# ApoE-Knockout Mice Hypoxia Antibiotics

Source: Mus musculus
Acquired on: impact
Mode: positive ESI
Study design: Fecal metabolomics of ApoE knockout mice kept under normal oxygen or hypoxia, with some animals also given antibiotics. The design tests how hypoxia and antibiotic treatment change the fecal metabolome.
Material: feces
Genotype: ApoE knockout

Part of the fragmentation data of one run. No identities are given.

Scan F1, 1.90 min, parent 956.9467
167.033:194 186.077:161 197.045:123 204.087:297 215.054:98 256.078:140 274.091:999 275.093:141 292.102:352 751.436:139

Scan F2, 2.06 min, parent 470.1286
106.064:408 114.037:424 122.028:383 145.064:254 160.041:999 165.091:486 201.065:543 229.153:367 333.088:263 414.171:699

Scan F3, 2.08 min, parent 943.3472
160.042:999 161.046:78 191.081:135 337.253:88 350.114:412 351.120:73 462.266:373 463.272:82 478.257:105 480.275:142

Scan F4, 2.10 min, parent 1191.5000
337.252:93 462.266:999 463.270:290 480.276:588 481.279:172 498.287:529 499.291:163 516.297:134 1013.578:99 1031.586:97

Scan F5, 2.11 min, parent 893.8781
319.240:66 337.251:222 462.266:999 463.268:315 464.267:94 480.276:523 481.280:146 498.286:291 499.287:93 516.297:55

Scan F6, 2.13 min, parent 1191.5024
337.249:139 462.265:999 463.272:362 480.276:723 481.280:146 482.277:129 498.286:472 499.289:195 516.300:145 1032.591:118

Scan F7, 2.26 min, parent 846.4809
267.173:115 319.244:77 331.190:81 337.251:268 462.266:999 463.268:288 464.264:114 480.276:302 481.276:76 498.287:104

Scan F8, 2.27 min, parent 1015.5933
337.252:217 462.266:999 463.270:322 464.272:150 465.275:62 480.276:457 481.278:171 498.287:270 499.288:66 516.299:86

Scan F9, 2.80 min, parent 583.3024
187.114:75 187.146:68 190.122:88 199.022:72 218.108:71 218.152:999 219.156:187 282.187:71 318.206:70 364.227:93

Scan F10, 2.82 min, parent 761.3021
184.073:925 185.076:124 241.133:53 299.139:948 300.141:137 457.158:109 458.159:43 475.170:999 476.174:297 584.265:46

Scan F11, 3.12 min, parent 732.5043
184.072:122 264.267:43 265.261:37 282.279:171 283.281:42 300.288:219 301.292:66 318.299:999 319.302:258 320.306:56

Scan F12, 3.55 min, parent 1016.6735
104.106:204 184.073:499 459.248:368 460.252:137 496.339:332 497.342:125 518.321:999 519.324:244 520.337:412 521.341:153

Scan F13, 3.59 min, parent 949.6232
104.107:205 184.073:684 185.076:48 459.248:52 478.321:58 496.338:999 497.343:279 498.346:69 518.319:143 519.323:39

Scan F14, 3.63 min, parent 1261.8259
104.107:501 184.073:261 459.248:212 496.340:147 518.322:999 519.323:241 1011.150:83 1011.652:107 1013.650:275 1014.658:159

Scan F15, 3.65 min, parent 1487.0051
104.106:90 184.074:112 478.329:33 496.340:999 497.344:274 498.346:47 599.439:37 991.671:461 992.677:255 993.678:80

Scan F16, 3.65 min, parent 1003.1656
104.107:365 184.073:370 459.248:270 460.254:75 496.339:999 497.344:274 518.321:682 519.325:207 991.674:152 992.675:66

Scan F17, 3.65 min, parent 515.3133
86.095:32 104.106:370 146.981:264 164.994:20 313.273:281 415.223:36 459.247:999 460.251:107 478.333:35

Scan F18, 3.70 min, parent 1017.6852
104.106:181 184.073:999 459.247:111 496.339:634 497.342:173 518.321:200 519.324:98 522.355:491 523.356:125 1017.684:161

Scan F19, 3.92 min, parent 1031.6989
104.106:440 184.073:806 485.266:160 492.346:146 510.356:999 511.355:213 522.356:900 523.359:333 544.337:245 1031.694:161

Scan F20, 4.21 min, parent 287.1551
92.055:49 111.074:55 131.071:51 168.079:71 180.081:999 181.085:409 182.094:74 197.110:79 198.118:191 244.088:54

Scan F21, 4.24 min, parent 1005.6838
104.106:228 184.072:746 185.077:100 487.278:76 506.365:44 524.371:999 525.373:345 526.371:138 546.351:199 547.360:43

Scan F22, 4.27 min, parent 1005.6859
104.106:146 184.073:502 185.074:36 341.303:45 482.319:35 506.358:101 524.369:999 525.372:314 526.376:86 546.348:60

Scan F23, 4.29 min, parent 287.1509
128.061:45 153.064:42 154.920:42 180.081:999 181.087:139 182.096:62 183.100:64 197.105:64 198.113:222 271.120:66

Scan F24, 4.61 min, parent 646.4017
162.998:25 165.092:34 181.008:37 199.022:161 451.356:24 469.364:999 470.368:399 471.369:105 627.389:31 646.400:104

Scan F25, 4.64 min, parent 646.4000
165.091:30 166.095:28 199.021:125 451.339:23 468.356:26 469.364:999 470.368:375 471.371:59 627.383:32 646.400:49

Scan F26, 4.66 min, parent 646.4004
165.092:28 181.010:39 184.074:31 199.021:157 468.355:37 469.364:999 470.368:360 471.366:108 627.387:55 646.400:52

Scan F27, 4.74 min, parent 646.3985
137.103:34 151.051:34 184.071:66 199.020:117 315.190:38 468.363:33 469.366:999 470.366:264 471.369:41 646.400:89

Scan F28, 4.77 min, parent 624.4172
165.090:167 331.952:29 393.971:38 413.975:35 475.991:47 477.990:80 540.005:132 541.006:40 558.016:49 622.029:999

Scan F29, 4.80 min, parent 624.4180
165.090:223 166.093:44 331.955:36 393.970:43 455.985:36 477.990:54 540.005:177 541.008:35 558.015:49 622.029:999

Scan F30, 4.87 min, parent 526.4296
87.101:93 89.059:89 104.105:146 124.998:103 133.085:255 184.072:999 185.074:110 250.248:95 341.301:109 524.364:151

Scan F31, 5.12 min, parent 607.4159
86.094:95 106.063:148 111.124:81 165.091:999 166.095:130 174.055:103 184.072:432 258.110:89 293.181:87 418.165:103

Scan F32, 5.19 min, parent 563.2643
121.100:95 161.132:69 222.900:67 256.227:69 414.322:71 500.268:78 504.260:82 505.272:71 543.485:80 563.266:999

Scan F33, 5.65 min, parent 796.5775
146.982:289 184.072:999 185.075:72 467.243:60 591.533:94 613.518:120 737.509:64 782.559:66 794.573:64 796.587:122

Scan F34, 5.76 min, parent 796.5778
146.981:368 184.073:999 185.080:130 611.498:99 612.501:67 613.513:168 615.516:70 738.501:76 749.496:70 796.581:95

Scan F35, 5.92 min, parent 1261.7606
138.055:63 144.066:78 186.076:316 187.076:35 204.086:647 205.088:98 366.139:999 367.141:148 554.501:58 572.527:51

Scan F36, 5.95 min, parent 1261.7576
126.053:99 138.053:118 146.977:99 186.075:495 187.076:59 204.087:880 205.086:122 366.138:999 367.142:197 368.160:84

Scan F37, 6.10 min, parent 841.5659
146.979:152 161.133:126 184.075:407 223.130:107 241.140:114 423.271:500 441.282:105 623.415:166 782.552:124 841.562:999

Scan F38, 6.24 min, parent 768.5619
125.095:57 146.980:301 164.995:80 184.075:999 185.077:97 279.274:67 563.547:73 709.475:57 710.534:56 768.551:128

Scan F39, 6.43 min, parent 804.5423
146.980:157 184.073:999 185.074:107 284.198:35 321.250:43 623.504:75 625.514:78 747.471:47 749.510:55 804.540:61

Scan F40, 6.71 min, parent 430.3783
136.088:64 149.097:45 163.111:52 164.082:311 165.090:999 166.096:81 177.091:54 191.105:85 205.122:112 430.379:108

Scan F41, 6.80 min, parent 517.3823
93.069:102 151.141:76 163.078:76 227.154:85 282.281:58 326.266:76 515.309:76 515.359:66 517.385:999

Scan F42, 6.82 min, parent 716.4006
91.052:243 119.086:999 120.070:145 184.072:809 197.021:125 219.093:130 237.095:170 263.122:133 264.125:143 303.183:260

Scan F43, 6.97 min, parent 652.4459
82.065:55 184.070:75 218.153:999 219.137:96 219.159:133 264.268:79 435.299:373 436.306:238 437.300:73 612.471:60

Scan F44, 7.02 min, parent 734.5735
184.073:999 185.078:94 219.205:76 264.271:145 282.278:173 283.282:93 300.285:131 554.508:211 555.516:103 734.571:85

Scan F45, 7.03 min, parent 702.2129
167.055:153 184.073:999 223.064:504 225.044:170 285.009:277 299.061:427 355.069:645 356.071:284 359.026:383 371.101:199

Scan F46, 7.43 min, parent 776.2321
167.054:268 184.074:262 223.063:489 285.010:282 299.061:687 300.062:273 355.069:999 356.070:343 359.028:742 373.082:294

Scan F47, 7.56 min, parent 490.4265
83.084:60 95.089:42 147.079:60 149.097:140 153.094:158 165.092:430 166.093:188 207.102:999 208.105:81 209.107:61

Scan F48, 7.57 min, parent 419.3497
94.040:47 125.059:145 141.045:48 153.055:999 154.058:126 155.087:45

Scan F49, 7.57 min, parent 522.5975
104.096:90 156.105:106 252.276:77 270.166:70 270.282:99 282.280:95 298.352:140 489.473:77 520.358:72 522.600:999
